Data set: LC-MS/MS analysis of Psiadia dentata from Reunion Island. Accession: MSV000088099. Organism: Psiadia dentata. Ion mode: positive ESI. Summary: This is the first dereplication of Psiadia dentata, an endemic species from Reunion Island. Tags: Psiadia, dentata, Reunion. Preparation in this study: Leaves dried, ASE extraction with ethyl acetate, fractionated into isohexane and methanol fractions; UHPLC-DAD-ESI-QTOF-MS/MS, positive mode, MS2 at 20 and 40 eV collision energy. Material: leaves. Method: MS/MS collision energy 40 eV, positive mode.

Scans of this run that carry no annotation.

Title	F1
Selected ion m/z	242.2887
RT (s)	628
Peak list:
55.055 / 41, 56.965 / 100, 57.070 / 65,
81.034 / 26, 84.959 / 27, 91.054 / 38,
93.069 / 24, 105.070 / 48, 119.086 / 28,
138.991 / 28
$$$$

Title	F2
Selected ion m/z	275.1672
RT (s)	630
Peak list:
55.054 / 17, 56.965 / 29, 91.054 / 26,
93.070 / 19, 105.070 / 31, 119.085 / 19,
131.086 / 15, 180.081 / 24, 193.038 / 33,
194.021 / 100
$$$$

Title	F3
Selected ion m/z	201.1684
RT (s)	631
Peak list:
91.054 / 50, 105.070 / 88, 115.054 / 47,
117.069 / 30, 128.062 / 28, 129.070 / 60,
130.077 / 64, 131.084 / 17, 145.101 / 100,
146.104 / 15
$$$$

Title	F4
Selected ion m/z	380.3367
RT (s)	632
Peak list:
93.070 / 58, 101.059 / 71, 105.069 / 70,
107.085 / 89, 119.086 / 61, 121.101 / 55,
133.101 / 62, 159.117 / 60, 161.132 / 100,
221.154 / 69
$$$$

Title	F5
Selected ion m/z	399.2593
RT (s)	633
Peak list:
55.054 / 58, 83.049 / 66, 101.059 / 70,
133.101 / 60, 159.117 / 53, 283.263 / 81,
302.042 / 100, 317.066 / 63, 323.152 / 73,
335.153 / 61
$$$$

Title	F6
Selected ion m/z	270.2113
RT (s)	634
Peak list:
55.054 / 38, 56.965 / 87, 79.054 / 28,
81.070 / 48, 93.070 / 32, 105.070 / 45,
107.085 / 30, 119.085 / 28, 175.028 / 34,
193.038 / 100
$$$$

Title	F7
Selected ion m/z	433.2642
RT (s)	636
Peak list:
83.049 / 89, 101.060 / 41, 105.070 / 46,
119.085 / 45, 145.101 / 47, 157.101 / 41,
203.106 / 97, 211.148 / 51, 239.143 / 100,
257.153 / 85
$$$$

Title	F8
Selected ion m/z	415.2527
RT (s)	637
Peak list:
55.054 / 37, 83.049 / 40, 95.085 / 38,
105.070 / 37, 119.086 / 44, 145.101 / 42,
203.107 / 100, 211.148 / 45, 239.143 / 64,
257.154 / 54
$$$$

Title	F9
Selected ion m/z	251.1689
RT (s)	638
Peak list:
55.054 / 100, 67.054 / 43, 81.070 / 63,
91.054 / 46, 93.070 / 46, 95.086 / 29,
105.070 / 55, 107.085 / 49, 109.101 / 55,
119.085 / 37
$$$$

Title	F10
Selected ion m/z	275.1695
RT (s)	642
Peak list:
56.965 / 73, 79.054 / 31, 81.070 / 31,
91.054 / 57, 93.070 / 44, 105.070 / 100,
119.085 / 61, 133.101 / 27, 161.132 / 33,
193.038 / 29
$$$$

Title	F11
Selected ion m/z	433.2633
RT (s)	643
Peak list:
55.054 / 50, 83.049 / 77, 93.070 / 47,
95.085 / 47, 105.070 / 50, 107.086 / 50,
119.085 / 45, 159.117 / 45, 161.132 / 100,
201.164 / 40
$$$$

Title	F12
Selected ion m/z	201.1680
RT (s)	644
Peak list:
56.965 / 32, 79.054 / 31, 91.054 / 83,
105.070 / 100, 115.054 / 36, 117.070 / 29,
119.086 / 32, 129.069 / 66, 138.991 / 35,
145.101 / 42
$$$$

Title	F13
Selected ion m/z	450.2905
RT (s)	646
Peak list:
83.049 / 49, 101.060 / 42, 133.101 / 44,
159.117 / 41, 161.133 / 100, 201.164 / 42,
231.138 / 38, 257.153 / 42, 286.046 / 55,
301.070 / 91
$$$$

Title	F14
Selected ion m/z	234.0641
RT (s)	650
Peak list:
55.055 / 56, 67.054 / 40, 79.054 / 48,
81.070 / 67, 91.054 / 92, 93.070 / 47,
95.086 / 42, 105.070 / 100, 119.086 / 92,
133.101 / 43
$$$$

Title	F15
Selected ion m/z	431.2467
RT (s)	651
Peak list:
55.055 / 71, 83.049 / 85, 93.070 / 42,
107.086 / 43, 119.086 / 73, 133.101 / 78,
145.100 / 66, 157.101 / 54, 159.117 / 100,
171.116 / 49
$$$$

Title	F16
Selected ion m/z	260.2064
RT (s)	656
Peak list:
81.070 / 28, 93.069 / 22, 105.070 / 62,
119.085 / 34, 131.085 / 27, 145.101 / 31,
159.116 / 32, 167.073 / 100, 188.143 / 22,
218.190 / 99
$$$$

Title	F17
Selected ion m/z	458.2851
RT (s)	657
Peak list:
55.054 / 47, 83.050 / 29, 95.085 / 30,
107.085 / 30, 109.101 / 28, 119.086 / 34,
133.100 / 27, 203.106 / 37, 313.160 / 27,
458.280 / 100
$$$$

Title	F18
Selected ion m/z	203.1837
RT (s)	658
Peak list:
55.054 / 32, 67.054 / 33, 79.054 / 44,
91.054 / 76, 95.086 / 20, 105.070 / 100,
107.085 / 22, 119.085 / 42, 133.101 / 19,
147.117 / 31
$$$$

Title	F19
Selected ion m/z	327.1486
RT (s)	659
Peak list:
55.054 / 100, 56.058 / 7, 83.049 / 34,
186.222 / 6, 243.065 / 6, 271.059 / 24,
285.075 / 6, 299.055 / 20, 313.070 / 10,
314.078 / 28
$$$$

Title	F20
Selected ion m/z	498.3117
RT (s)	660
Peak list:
55.054 / 30, 81.070 / 63, 82.073 / 6,
83.049 / 100, 84.052 / 7, 95.085 / 7,
97.028 / 6, 101.060 / 6, 137.132 / 15,
227.091 / 8
$$$$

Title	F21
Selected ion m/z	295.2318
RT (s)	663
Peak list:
55.055 / 87, 56.965 / 62, 81.034 / 75,
81.070 / 97, 91.054 / 61, 93.070 / 97,
105.070 / 79, 107.085 / 71, 119.086 / 65,
193.039 / 100
$$$$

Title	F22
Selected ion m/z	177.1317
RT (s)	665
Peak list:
53.039 / 25, 77.038 / 14, 91.054 / 58,
93.070 / 9, 95.049 / 13, 103.054 / 17,
105.045 / 16, 115.055 / 6, 121.065 / 100,
122.068 / 7
$$$$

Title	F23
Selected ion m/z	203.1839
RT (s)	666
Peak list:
55.055 / 26, 67.054 / 47, 79.054 / 31,
81.070 / 20, 91.054 / 58, 93.070 / 21,
95.086 / 37, 105.070 / 100, 117.070 / 23,
119.085 / 33
$$$$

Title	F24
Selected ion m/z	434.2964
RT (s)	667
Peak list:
83.049 / 100, 93.070 / 37, 95.085 / 37,
101.060 / 43, 107.086 / 36, 109.101 / 42,
111.044 / 63, 121.101 / 37, 133.101 / 48,
199.148 / 33
$$$$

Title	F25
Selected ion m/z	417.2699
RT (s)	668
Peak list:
81.070 / 57, 83.049 / 78, 93.070 / 66,
95.086 / 55, 105.070 / 52, 107.086 / 59,
109.101 / 62, 111.044 / 100, 119.086 / 52,
133.101 / 73
$$$$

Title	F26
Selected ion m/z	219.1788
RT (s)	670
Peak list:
91.054 / 10, 93.070 / 9, 97.065 / 10,
105.070 / 11, 111.081 / 22, 119.086 / 6,
161.096 / 8, 189.127 / 100, 190.131 / 18,
204.151 / 9
$$$$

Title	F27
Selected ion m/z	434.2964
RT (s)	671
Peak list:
55.054 / 34, 83.049 / 100, 93.070 / 34,
95.085 / 30, 101.060 / 58, 105.070 / 30,
107.086 / 48, 121.101 / 38, 133.101 / 37,
259.169 / 94
$$$$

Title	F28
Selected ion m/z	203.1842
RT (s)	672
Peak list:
55.055 / 23, 67.054 / 24, 79.054 / 28,
81.070 / 21, 91.054 / 60, 105.070 / 100,
117.070 / 27, 119.086 / 42, 131.085 / 20,
145.101 / 21
$$$$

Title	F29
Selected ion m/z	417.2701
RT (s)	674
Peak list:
55.054 / 85, 83.049 / 100, 93.070 / 38,
95.086 / 27, 105.070 / 31, 107.086 / 41,
119.085 / 29, 121.101 / 29, 133.101 / 30,
259.169 / 45
$$$$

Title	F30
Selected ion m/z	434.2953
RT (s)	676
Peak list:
55.054 / 36, 83.049 / 85, 93.070 / 49,
95.085 / 36, 101.060 / 34, 105.070 / 37,
107.086 / 58, 121.101 / 38, 133.101 / 34,
259.169 / 100
$$$$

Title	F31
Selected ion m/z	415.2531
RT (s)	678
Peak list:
83.049 / 36, 93.070 / 47, 95.085 / 39,
105.070 / 46, 107.085 / 65, 109.101 / 42,
119.085 / 44, 121.101 / 40, 133.101 / 41,
259.169 / 100
$$$$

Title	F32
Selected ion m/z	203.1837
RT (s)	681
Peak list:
55.054 / 30, 67.054 / 29, 79.054 / 32,
81.070 / 22, 91.054 / 77, 105.070 / 100,
117.070 / 37, 119.085 / 43, 131.085 / 30,
145.101 / 28
$$$$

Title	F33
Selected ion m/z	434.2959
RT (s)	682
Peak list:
55.054 / 68, 83.049 / 100, 95.086 / 46,
105.070 / 59, 107.086 / 61, 119.085 / 53,
145.101 / 88, 159.117 / 50, 191.107 / 78,
219.138 / 47
$$$$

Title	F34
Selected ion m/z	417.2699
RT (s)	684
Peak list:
55.054 / 93, 81.070 / 54, 83.049 / 79,
95.085 / 54, 105.070 / 61, 107.086 / 63,
119.085 / 73, 133.101 / 49, 145.101 / 100,
159.117 / 59
$$$$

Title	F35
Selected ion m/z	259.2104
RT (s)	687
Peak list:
67.054 / 43, 79.054 / 55, 81.070 / 56,
91.054 / 65, 93.070 / 63, 95.085 / 40,
105.070 / 100, 107.086 / 50, 119.086 / 47,
145.101 / 47
$$$$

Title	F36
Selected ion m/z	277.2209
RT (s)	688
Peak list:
81.070 / 25, 91.054 / 24, 93.070 / 31,
105.070 / 44, 107.086 / 22, 119.085 / 25,
131.085 / 25, 145.101 / 31, 159.117 / 27,
194.021 / 100
$$$$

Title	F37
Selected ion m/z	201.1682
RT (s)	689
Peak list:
55.055 / 20, 67.054 / 23, 79.054 / 33,
91.054 / 65, 95.085 / 17, 105.070 / 100,
117.070 / 27, 119.086 / 39, 131.086 / 17,
145.101 / 25
$$$$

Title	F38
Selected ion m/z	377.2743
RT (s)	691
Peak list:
83.049 / 47, 93.069 / 54, 95.086 / 67,
105.070 / 85, 107.085 / 48, 119.086 / 100,
121.100 / 51, 133.100 / 61, 145.101 / 51,
159.115 / 57
$$$$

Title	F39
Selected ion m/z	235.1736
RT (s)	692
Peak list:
55.054 / 90, 67.054 / 64, 81.070 / 47,
91.054 / 61, 93.070 / 51, 105.070 / 72,
153.091 / 66, 164.083 / 48, 165.090 / 50,
179.107 / 100
$$$$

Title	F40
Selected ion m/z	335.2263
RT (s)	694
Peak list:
67.053 / 66, 81.070 / 53, 91.054 / 49,
93.070 / 78, 95.085 / 87, 107.085 / 100,
109.101 / 46, 119.086 / 49, 121.102 / 42,
145.101 / 45
$$$$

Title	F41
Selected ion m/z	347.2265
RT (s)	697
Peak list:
81.070 / 91, 93.069 / 98, 105.070 / 75,
107.085 / 90, 119.085 / 91, 121.101 / 100,
133.101 / 73, 145.101 / 87, 147.117 / 74,
157.101 / 85
$$$$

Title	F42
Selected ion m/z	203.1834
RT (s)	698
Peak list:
55.054 / 23, 79.054 / 34, 81.070 / 28,
91.054 / 63, 93.070 / 22, 105.070 / 100,
117.070 / 29, 119.085 / 36, 131.085 / 20,
145.101 / 23
$$$$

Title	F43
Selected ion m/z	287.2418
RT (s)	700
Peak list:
67.055 / 7, 81.070 / 9, 91.054 / 7,
93.070 / 6, 95.086 / 8, 105.070 / 11,
107.086 / 7, 119.085 / 8, 180.081 / 100,
181.084 / 15
$$$$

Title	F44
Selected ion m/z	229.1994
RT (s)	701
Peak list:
55.054 / 63, 67.055 / 43, 79.054 / 54,
81.070 / 47, 91.054 / 100, 93.070 / 69,
95.085 / 42, 105.070 / 66, 117.070 / 37,
131.085 / 38
$$$$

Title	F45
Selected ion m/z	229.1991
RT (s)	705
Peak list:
55.054 / 37, 67.054 / 56, 79.054 / 86,
81.070 / 54, 91.054 / 100, 93.070 / 64,
95.085 / 33, 105.070 / 80, 107.086 / 32,
119.085 / 25
$$$$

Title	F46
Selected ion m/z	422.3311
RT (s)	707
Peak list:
57.070 / 45, 81.069 / 46, 95.085 / 53,
107.085 / 42, 109.101 / 42, 121.101 / 42,
133.101 / 40, 147.116 / 54, 171.138 / 100,
229.195 / 75
$$$$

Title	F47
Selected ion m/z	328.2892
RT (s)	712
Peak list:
55.054 / 61, 57.070 / 100, 69.070 / 86,
81.069 / 30, 83.086 / 70, 95.086 / 35,
97.101 / 45, 271.061 / 36, 299.056 / 41,
314.079 / 36
$$$$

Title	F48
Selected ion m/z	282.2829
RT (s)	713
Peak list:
55.054 / 100, 57.070 / 34, 69.070 / 67,
79.053 / 27, 81.070 / 40, 91.054 / 32,
93.070 / 49, 95.086 / 32, 105.070 / 32,
107.086 / 27
$$$$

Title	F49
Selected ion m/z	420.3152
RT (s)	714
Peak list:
95.085 / 59, 105.070 / 47, 107.085 / 49,
133.101 / 46, 145.101 / 54, 147.117 / 42,
159.117 / 50, 171.137 / 44, 201.164 / 100,
227.180 / 82
$$$$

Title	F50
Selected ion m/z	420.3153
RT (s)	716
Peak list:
81.070 / 52, 93.070 / 37, 95.086 / 60,
105.070 / 44, 107.086 / 41, 145.101 / 42,
147.117 / 43, 159.117 / 46, 201.164 / 100,
227.179 / 80
$$$$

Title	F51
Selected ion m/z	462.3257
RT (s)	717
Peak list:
81.070 / 38, 95.086 / 57, 133.101 / 34,
147.117 / 35, 159.117 / 36, 185.133 / 34,
201.164 / 100, 227.179 / 96, 245.190 / 57,
255.211 / 32
$$$$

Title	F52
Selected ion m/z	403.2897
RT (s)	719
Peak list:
95.085 / 84, 105.069 / 61, 121.101 / 61,
145.101 / 61, 147.117 / 100, 185.132 / 78,
201.164 / 96, 227.180 / 74, 255.210 / 90,
259.206 / 71
$$$$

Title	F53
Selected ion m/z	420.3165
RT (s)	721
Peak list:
81.070 / 45, 95.085 / 64, 105.070 / 44,
107.086 / 40, 133.101 / 32, 145.101 / 36,
147.117 / 37, 159.117 / 37, 201.164 / 100,
227.179 / 73
$$$$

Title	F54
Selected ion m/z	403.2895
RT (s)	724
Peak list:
57.070 / 30, 95.086 / 38, 105.070 / 21,
119.087 / 22, 145.101 / 31, 147.117 / 23,
171.138 / 100, 201.164 / 26, 255.211 / 27,
259.205 / 21
$$$$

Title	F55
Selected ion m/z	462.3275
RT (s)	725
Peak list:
81.070 / 49, 95.086 / 56, 105.070 / 37,
109.101 / 38, 145.100 / 39, 159.118 / 47,
199.149 / 53, 201.164 / 83, 227.179 / 100,
245.191 / 53
$$$$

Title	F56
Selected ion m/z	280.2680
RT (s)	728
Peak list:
55.055 / 87, 67.055 / 36, 69.070 / 40,
81.070 / 51, 95.086 / 35, 193.038 / 60,
194.021 / 77, 195.024 / 100, 201.047 / 45,
219.057 / 99
$$$$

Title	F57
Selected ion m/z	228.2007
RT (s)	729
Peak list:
55.055 / 85, 57.070 / 31, 67.054 / 100,
79.055 / 33, 81.070 / 63, 91.055 / 32,
93.070 / 42, 95.085 / 42, 109.100 / 35,
184.101 / 69
$$$$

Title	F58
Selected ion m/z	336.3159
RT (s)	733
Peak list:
45.034 / 100, 55.054 / 8, 57.070 / 81,
58.073 / 4, 69.071 / 6, 71.086 / 38,
85.101 / 10, 89.060 / 40, 95.085 / 4,
107.070 / 5
$$$$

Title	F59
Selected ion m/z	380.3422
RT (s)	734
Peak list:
45.034 / 99, 57.070 / 61, 71.086 / 22,
85.101 / 25, 89.060 / 100, 95.085 / 13,
133.085 / 13, 195.121 / 12, 240.176 / 12,
351.082 / 21
$$$$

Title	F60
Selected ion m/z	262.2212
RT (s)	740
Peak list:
91.054 / 15, 93.070 / 13, 95.085 / 15,
105.070 / 100, 107.086 / 11, 119.086 / 26,
147.116 / 11, 167.073 / 14, 168.076 / 17,
184.098 / 12
$$$$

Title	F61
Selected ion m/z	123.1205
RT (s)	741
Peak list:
53.039 / 2, 55.934 / 4, 62.929 / 100,
64.927 / 54, 98.950 / 43, 100.949 / 20,
108.957 / 3
$$$$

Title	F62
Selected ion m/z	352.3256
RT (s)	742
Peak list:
45.034 / 100, 55.055 / 35, 57.070 / 43,
71.086 / 31, 81.070 / 22, 89.059 / 53,
95.085 / 28, 105.070 / 18, 147.116 / 22,
151.097 / 24
$$$$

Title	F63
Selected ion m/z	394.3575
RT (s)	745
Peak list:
45.034 / 93, 57.070 / 13, 71.085 / 7,
85.101 / 4, 87.044 / 4, 89.059 / 100,
107.070 / 10, 133.086 / 27, 177.113 / 5,
195.122 / 8
$$$$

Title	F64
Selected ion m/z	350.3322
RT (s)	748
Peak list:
45.034 / 100, 57.070 / 22, 71.085 / 5,
89.060 / 68, 90.062 / 5, 95.085 / 5,
107.070 / 11, 107.084 / 3, 133.085 / 6,
151.096 / 20
$$$$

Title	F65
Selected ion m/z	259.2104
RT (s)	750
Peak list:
91.054 / 11, 93.069 / 17, 105.070 / 16,
107.085 / 9, 119.086 / 15, 121.101 / 8,
154.064 / 7, 166.065 / 9, 167.073 / 100,
168.077 / 11
$$$$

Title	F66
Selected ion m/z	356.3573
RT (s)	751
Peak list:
55.054 / 71, 57.070 / 100, 69.070 / 62,
71.085 / 37, 81.070 / 26, 83.086 / 71,
95.085 / 31, 97.064 / 30, 97.101 / 44,
114.091 / 23
$$$$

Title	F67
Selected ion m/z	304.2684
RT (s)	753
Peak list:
81.033 / 40, 81.070 / 34, 91.054 / 100,
95.085 / 41, 105.071 / 66, 107.085 / 33,
117.069 / 32, 119.086 / 46, 161.133 / 41,
191.144 / 37
$$$$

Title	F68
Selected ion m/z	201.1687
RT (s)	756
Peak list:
91.054 / 71, 105.070 / 100, 115.054 / 77,
117.069 / 32, 119.086 / 30, 128.062 / 31,
129.070 / 86, 130.077 / 46, 131.085 / 29,
145.101 / 72
$$$$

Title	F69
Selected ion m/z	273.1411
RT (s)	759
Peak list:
79.054 / 4, 106.065 / 11, 154.064 / 6,
166.065 / 3, 167.073 / 45, 168.078 / 11,
180.081 / 100, 181.083 / 13, 194.020 / 4,
271.125 / 3
$$$$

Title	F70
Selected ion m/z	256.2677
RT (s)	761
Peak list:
45.034 / 32, 55.054 / 14, 57.070 / 44,
69.070 / 10, 74.060 / 10, 88.075 / 19,
93.070 / 12, 105.071 / 11, 119.086 / 17,
167.073 / 100
$$$$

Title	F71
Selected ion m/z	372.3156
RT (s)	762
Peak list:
55.055 / 15, 59.049 / 100, 73.065 / 33,
101.097 / 18, 107.085 / 27, 108.091 / 12,
123.115 / 9, 147.117 / 14, 149.131 / 8,
151.111 / 9
$$$$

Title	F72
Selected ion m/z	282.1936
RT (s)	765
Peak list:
55.055 / 100, 57.070 / 69, 69.070 / 81,
79.053 / 17, 81.069 / 20, 83.085 / 35,
93.071 / 14, 95.086 / 25, 97.101 / 15,
107.085 / 16
$$$$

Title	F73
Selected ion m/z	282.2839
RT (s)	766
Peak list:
55.055 / 100, 57.070 / 60, 67.054 / 12,
69.070 / 67, 71.086 / 19, 81.070 / 15,
83.086 / 16, 93.069 / 13, 95.086 / 11,
134.097 / 30
$$$$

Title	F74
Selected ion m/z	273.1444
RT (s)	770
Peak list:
79.053 / 3, 106.065 / 11, 154.064 / 6,
167.073 / 30, 168.076 / 5, 169.088 / 3,
180.081 / 100, 181.083 / 18, 182.084 / 5,
271.120 / 3
$$$$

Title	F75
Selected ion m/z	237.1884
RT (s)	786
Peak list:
45.034 / 15, 55.055 / 19, 71.048 / 16,
79.054 / 32, 91.054 / 50, 93.070 / 23,
105.069 / 30, 107.085 / 100, 119.085 / 28,
133.102 / 20
$$$$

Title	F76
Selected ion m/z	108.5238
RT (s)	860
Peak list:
55.934 / 69, 57.935 / 100, 58.029 / 6,
72.935 / 10, 75.944 / 9, 90.947 / 30,
93.956 / 9, 99.949 / 17, 105.933 / 7,
106.959 / 18
$$$$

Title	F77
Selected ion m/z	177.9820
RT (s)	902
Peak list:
91.054 / 100, 92.057 / 27, 105.046 / 19,
106.064 / 34, 108.080 / 37, 108.958 / 52,
120.081 / 28, 121.065 / 21, 124.973 / 39,
131.072 / 25
$$$$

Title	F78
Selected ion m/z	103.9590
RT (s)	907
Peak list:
45.035 / 13, 50.015 / 5, 51.023 / 9,
56.052 / 6, 58.065 / 100, 59.061 / 12,
62.929 / 78, 64.927 / 41, 98.950 / 36,
100.949 / 18
$$$$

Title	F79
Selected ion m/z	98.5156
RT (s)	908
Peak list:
55.935 / 100, 56.050 / 28, 57.045 / 17,
57.934 / 12, 59.061 / 51, 68.050 / 7,
72.937 / 19, 81.044 / 12, 82.064 / 8,
90.948 / 12
$$$$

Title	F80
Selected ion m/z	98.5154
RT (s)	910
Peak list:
53.939 / 6, 55.935 / 100, 56.050 / 7,
57.045 / 10, 57.935 / 15, 58.028 / 4,
59.061 / 34, 70.067 / 7, 82.064 / 4,
90.948 / 10
$$$$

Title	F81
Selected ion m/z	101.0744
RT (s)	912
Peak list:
55.934 / 100, 56.964 / 14, 57.935 / 42,
58.028 / 17, 58.065 / 12, 59.060 / 66,
62.929 / 25, 72.937 / 13, 90.948 / 27,
98.984 / 14
$$$$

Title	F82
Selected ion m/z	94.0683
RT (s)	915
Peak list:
50.015 / 15, 51.023 / 100, 52.031 / 77,
53.002 / 15, 53.039 / 49, 59.930 / 18,
65.039 / 20, 78.033 / 25, 79.041 / 19,
94.065 / 43
$$$$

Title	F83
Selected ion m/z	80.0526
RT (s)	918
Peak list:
50.016 / 25, 51.023 / 58, 53.002 / 11,
53.039 / 100, 54.042 / 10, 55.935 / 27,
56.965 / 30, 59.932 / 11, 62.990 / 14,
80.050 / 47
$$$$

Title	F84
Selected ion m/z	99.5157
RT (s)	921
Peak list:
51.940 / 4, 55.934 / 8, 56.965 / 68,
57.935 / 100, 59.931 / 41, 61.928 / 4,
71.952 / 4, 92.986 / 4, 93.956 / 10,
95.952 / 5
$$$$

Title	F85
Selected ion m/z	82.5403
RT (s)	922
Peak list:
51.023 / 7, 53.039 / 9, 54.937 / 19,
55.935 / 20, 56.965 / 100, 57.935 / 57,
59.931 / 30, 71.952 / 28, 74.975 / 9,
77.009 / 5
$$$$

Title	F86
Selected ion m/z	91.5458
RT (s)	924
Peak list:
55.934 / 9, 56.965 / 16, 57.935 / 100,
59.930 / 43, 61.928 / 6
$$$$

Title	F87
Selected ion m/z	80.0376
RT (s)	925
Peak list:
50.015 / 2, 51.025 / 2, 53.039 / 6,
54.938 / 3, 55.935 / 15, 56.965 / 100,
57.935 / 40, 59.930 / 15, 74.976 / 4
$$$$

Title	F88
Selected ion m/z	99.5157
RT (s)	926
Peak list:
55.934 / 9, 56.965 / 53, 57.935 / 100,
59.930 / 41, 61.928 / 6, 74.975 / 3,
93.956 / 7, 95.951 / 3
$$$$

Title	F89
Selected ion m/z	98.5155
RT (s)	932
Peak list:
53.939 / 2, 55.934 / 34, 56.965 / 35,
57.935 / 100, 59.930 / 45, 61.928 / 4,
90.947 / 7, 92.986 / 3, 93.956 / 10,
95.951 / 3
$$$$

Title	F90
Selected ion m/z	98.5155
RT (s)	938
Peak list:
51.940 / 5, 53.939 / 4, 55.935 / 98,
56.965 / 71, 57.935 / 100, 59.930 / 54,
72.938 / 9, 74.974 / 5, 90.948 / 14,
93.956 / 13
$$$$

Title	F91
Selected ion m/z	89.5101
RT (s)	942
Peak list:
53.939 / 6, 55.935 / 100, 56.935 / 3,
56.965 / 11, 57.935 / 24, 59.930 / 8,
72.937 / 8, 81.938 / 3
$$$$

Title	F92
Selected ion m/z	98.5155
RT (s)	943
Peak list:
53.939 / 6, 55.934 / 100, 56.965 / 23,
57.935 / 25, 59.930 / 8, 72.937 / 9,
81.937 / 3, 90.948 / 15, 93.956 / 4,
97.008 / 5
$$$$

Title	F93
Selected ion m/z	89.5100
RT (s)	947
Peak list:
53.939 / 6, 55.935 / 100, 56.935 / 2,
56.965 / 5, 57.935 / 9, 59.930 / 4,
72.937 / 13, 81.937 / 3
$$$$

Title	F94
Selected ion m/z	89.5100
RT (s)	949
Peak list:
53.939 / 6, 55.935 / 100, 56.935 / 3,
56.965 / 4, 57.935 / 8, 59.930 / 3,
72.937 / 13, 81.937 / 3
$$$$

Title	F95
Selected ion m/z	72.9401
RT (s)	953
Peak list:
53.938 / 19, 53.997 / 8, 55.935 / 100,
56.964 / 10, 57.743 / 9, 58.998 / 14,
59.931 / 15, 59.999 / 9, 63.929 / 14,
72.938 / 8
$$$$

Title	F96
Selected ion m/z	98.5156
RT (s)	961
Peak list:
53.939 / 6, 55.934 / 100, 56.965 / 9,
57.935 / 16, 59.930 / 7, 72.937 / 8,
81.938 / 2, 90.947 / 15, 97.007 / 6
$$$$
